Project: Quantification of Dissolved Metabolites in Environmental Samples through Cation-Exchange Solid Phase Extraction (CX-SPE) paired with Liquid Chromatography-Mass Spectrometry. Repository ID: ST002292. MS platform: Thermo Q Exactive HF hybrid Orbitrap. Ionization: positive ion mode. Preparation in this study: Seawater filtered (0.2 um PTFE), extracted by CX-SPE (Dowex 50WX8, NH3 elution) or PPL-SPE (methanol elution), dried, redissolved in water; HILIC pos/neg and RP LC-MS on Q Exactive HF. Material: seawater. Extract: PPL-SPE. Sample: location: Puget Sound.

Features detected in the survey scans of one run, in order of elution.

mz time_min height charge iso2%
299.079 0.04 7.0e4 - -
111.117 0.04 6.9e4 - -
184.042 0.04 5.1e4 - -
372.101 0.04 5.0e4 - -
184.006 0.04 4.8e4 - -
125.132 0.04 2.7e4 - -
125.006 0.04 2.0e4 - -
109.101 0.05 9.5e4 - -
159.026 0.05 9.3e4 - -
71.086 0.05 4.5e4 - -
85.102 0.05 4.4e4 - -
139.050 0.08 4.1e4 - -
97.065 0.10 9.2e4 - -
181.098 0.10 6.3e4 - -
126.078 0.10 5.2e4 - -
128.071 0.10 5.1e4 - -
144.138 0.12 1.1e5 - -
170.129 0.12 1.1e5 - -
110.060 0.12 6.7e4 - -
153.102 0.12 6.1e4 - -
460.269 0.14 1.2e5 - -
284.197 0.14 9.8e4 - -
339.264 0.14 9.2e4 - -
431.384 0.14 7.1e4 - -
394.189 0.14 6.2e4 - -
107.967 0.14 5.2e4 - -
160.097 0.14 4.8e4 - -
91.042 0.14 4.8e4 - -
336.147 0.14 4.7e4 - -
60.067 0.14 4.6e4 - -
289.248 0.14 3.7e4 - -
140.143 0.14 3.5e4 - -
286.212 0.14 2.9e4 - -
285.180 0.15 1.2e5 - -
154.990 0.15 8.1e4 - -
533.350 0.15 7.9e4 - -
442.274 0.15 5.6e4 - -
106.065 0.17 2.7e4 - -
96.045 0.18 7.6e4 - -
394.233 0.18 2.7e4 - -
371.229 0.18 2.6e4 - -
115.075 0.18 2.1e4 - -
334.233 0.18 1.8e4 - -
398.264 0.20 4.5e4 - -
310.036 0.20 2.6e4 - -
314.179 0.20 2.1e4 - -
234.185 0.20 1.9e4 - -
144.927 0.22 4.6e4 - -
93.034 0.22 2.7e4 - -
227.364 0.22 2.5e4 - -
177.113 0.22 2.4e4 - -
297.192 0.22 2.2e4 - -
193.095 0.23 6.2e4 - -
343.295 0.23 6.0e4 - -
158.096 0.23 4.1e4 - -
279.159 0.23 2.8e4 - -
246.133 0.23 2.3e4 - -
216.066 0.23 1.6e4 - -
282.030 0.25 8.4e4 - -
199.180 0.25 6.5e4 - -
445.383 0.25 4.9e4 - -
323.056 0.25 4.2e4 - -
148.112 0.25 4.1e4 - -
186.185 0.25 4.0e4 - -
302.138 0.25 2.8e4 - -
192.138 0.25 2.7e4 - -
578.273 0.25 2.1e4 - -
89.108 0.26 1.2e5 - -
90.011 0.26 4.5e4 - -
134.096 0.26 4.2e4 - -
144.081 0.26 3.5e4 - -
149.014 0.26 3.4e4 - -
136.112 0.26 3.0e4 - -
298.176 0.26 2.9e4 - -
170.117 0.26 2.7e4 - -
257.165 0.26 1.9e4 - -
130.065 0.28 2.4e4 - -
135.066 0.28 1.8e4 - -
88.022 0.28 1.6e4 - -
91.051 0.30 9.6e4 - -
246.243 0.30 4.5e4 - -
722.509 0.30 4.1e4 - -
135.102 0.30 3.8e4 - -
198.185 0.30 2.8e4 - -
144.102 0.30 2.5e4 - -
432.387 0.30 2.4e4 - -
115.095 0.30 1.9e4 - -
170.096 0.30 1.7e4 - -
186.221 0.31 3.5e4 - -
92.008 0.31 2.1e4 - -
416.214 0.31 1.9e4 - -
179.064 0.33 2.7e4 - -
156.138 0.33 2.1e4 - -
116.082 0.33 1.8e4 - -
158.081 0.33 1.7e4 - -
217.107 0.35 2.2e4 - -
151.032 0.35 1.7e4 - -
166.975 0.37 7.9e4 - -
294.952 0.37 6.3e4 - -
312.275 0.37 5.6e4 - -
78.956 0.37 2.8e4 - -
252.025 0.37 2.6e4 - -
149.117 0.37 2.4e4 - -
119.090 0.37 2.0e4 - -
410.183 0.37 2.0e4 - -
88.113 0.38 1.1e5 - -
80.948 0.38 7.7e4 - -
277.199 0.38 4.3e4 - -
297.159 0.38 3.5e4 - -
512.503 0.38 3.2e4 - -
236.081 0.38 2.5e4 - -
297.191 0.38 2.0e4 - -
370.186 0.38 1.7e4 - -
195.113 0.38 1.7e4 - -
101.060 0.38 1.6e4 - -
290.269 0.40 6.2e4 - -
315.300 0.40 2.8e4 - -
399.971 0.40 2.5e4 - -
213.160 0.40 2.4e4 - -
540.534 0.40 2.4e4 - -
79.042 0.41 4.0e4 - -
302.305 0.41 3.3e4 - -
218.211 0.41 2.1e4 - -
227.353 0.41 2.0e4 - -
137.082 0.43 2.5e4 - -
162.102 0.44 3.1e4 - -
191.129 0.44 2.0e4 - -
127.061 0.44 1.8e4 - -
149.060 0.44 1.8e4 - -
176.118 0.44 1.7e4 - -
372.961 0.46 2.6e4 - -
286.212 0.47 1.6e4 - -
336.326 0.51 5.2e4 - -
214.126 0.51 2.7e4 - -
506.205 0.51 2.2e4 - -
178.986 0.51 1.9e4 - -
242.284 0.51 1.9e4 - -
120.066 0.51 1.9e4 - -
294.032 0.53 4.1e4 - -
119.086 0.53 2.0e4 - -
398.994 0.53 1.9e4 - -
261.121 0.53 1.8e4 - -
247.166 0.53 1.7e4 - -
119.090 0.53 1.7e4 - -
106.087 0.54 6.2e4 - -
256.059 0.54 6.2e4 - -
126.086 0.54 3.6e4 - -
172.152 0.54 3.0e4 - -
220.133 0.54 2.8e4 - -
391.189 0.54 2.6e4 - -
141.113 0.54 2.0e4 - -
153.066 0.54 2.0e4 - -
384.978 0.54 1.7e4 - -
215.103 0.54 1.7e4 - -
225.123 0.54 1.7e4 - -
106.053 0.56 9.4e4 - -
288.289 0.56 4.8e4 - -
302.243 0.56 4.2e4 - -
239.149 0.56 2.9e4 - -
113.060 0.56 2.3e4 - -
213.160 0.56 2.1e4 - -
382.201 0.56 1.7e4 - -
292.035 0.57 1.0e5 - -
104.037 0.57 9.4e4 - -
371.092 0.57 3.6e4 - -
449.337 0.57 3.4e4 - -
680.479 0.57 2.6e4 - -
244.263 0.57 2.5e4 - -
416.020 0.57 2.4e4 - -
164.107 0.57 2.2e4 - -
150.112 0.57 2.1e4 - -
227.183 0.57 2.1e4 - -
246.134 0.57 2.0e4 - -
371.327 0.57 2.0e4 - -
216.066 0.57 1.7e4 - -
88.022 0.57 1.7e4 - -
135.044 0.57 1.6e4 - -
207.017 0.59 4.2e4 - -
126.077 0.59 3.6e4 - -
505.120 0.59 2.8e4 - -
77.039 0.59 2.0e4 - -
210.185 0.59 1.8e4 - -
493.327 0.59 1.7e4 - -
215.077 0.59 1.6e4 - -
354.051 0.59 1.5e4 - -
210.112 0.60 3.0e4 - -
406.056 0.60 2.0e4 - -
190.097 0.60 1.9e4 - -
310.310 0.60 1.8e4 - -
111.081 0.60 1.7e4 - -
388.196 0.60 1.5e4 - -
239.139 0.62 1.2e5 - -
251.991 0.62 5.5e4 - -
314.017 0.62 2.6e4 - -
249.123 0.62 2.5e4 - -
411.260 0.62 2.4e4 - -
354.336 0.62 2.3e4 - -
297.192 0.62 1.8e4 - -
344.228 0.62 1.7e4 - -
258.279 0.62 1.5e4 - -
